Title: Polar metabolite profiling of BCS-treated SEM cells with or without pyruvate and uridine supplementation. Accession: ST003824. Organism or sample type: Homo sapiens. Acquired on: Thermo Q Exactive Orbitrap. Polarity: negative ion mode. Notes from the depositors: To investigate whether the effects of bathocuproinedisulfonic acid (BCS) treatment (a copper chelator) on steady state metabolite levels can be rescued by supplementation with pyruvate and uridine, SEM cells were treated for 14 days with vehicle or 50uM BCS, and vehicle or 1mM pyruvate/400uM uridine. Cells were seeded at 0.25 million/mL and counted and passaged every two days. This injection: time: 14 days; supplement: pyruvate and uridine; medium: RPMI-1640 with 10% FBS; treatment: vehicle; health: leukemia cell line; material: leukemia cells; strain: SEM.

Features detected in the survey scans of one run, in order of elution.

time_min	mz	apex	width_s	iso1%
8.86	381.031	3.4e5	35	18
8.86	407.063	6.4e5	18	-
8.86	102.020	5.2e5	35	-
8.86	157.087	1.8e5	33	-
8.86	166.014	1.1e5	51	-
8.86	410.064	8.3e4	12	-
8.86	275.092	7.3e4	20	-
8.86	351.038	6.6e4	15	-
8.88	425.086	4.9e5	13	14
8.88	448.122	1.4e5	9	13
8.88	424.089	1.2e5	13	-
8.89	88.040	1.6e6	9	-
8.89	171.006	9.3e5	9	-
8.89	123.999	4.3e5	32	-
8.89	347.026	3.1e5	27	-
8.89	245.030	2.8e5	16	-
8.89	185.987	1.7e5	53	-
8.89	88.988	1.7e5	32	-
8.89	152.035	8.4e4	30	-
8.91	256.095	2.2e5	7	5
8.91	119.035	1.4e6	10	-
8.91	349.059	9.4e5	4	8
8.91	439.148	9.0e5	7	22
8.91	318.096	6.1e5	7	9
8.91	92.047	2.9e5	9	-
8.91	348.062	2.9e5	4	-
8.91	233.030	2.2e5	31	-
8.91	432.024	2.0e5	6	16
8.91	242.080	1.9e5	7	-
8.91	341.073	1.8e5	4	-
8.91	112.012	1.8e5	27	-
8.91	197.022	1.5e5	7	-
8.91	145.051	1.5e5	32	-
8.91	361.022	1.3e5	6	-
8.91	292.072	1.2e5	7	-
8.91	129.030	1.1e5	29	-
8.91	284.041	9.9e4	4	-
8.91	250.145	9.3e4	12	-
8.91	506.095	9.0e4	4	-
8.91	269.212	8.9e4	4	-
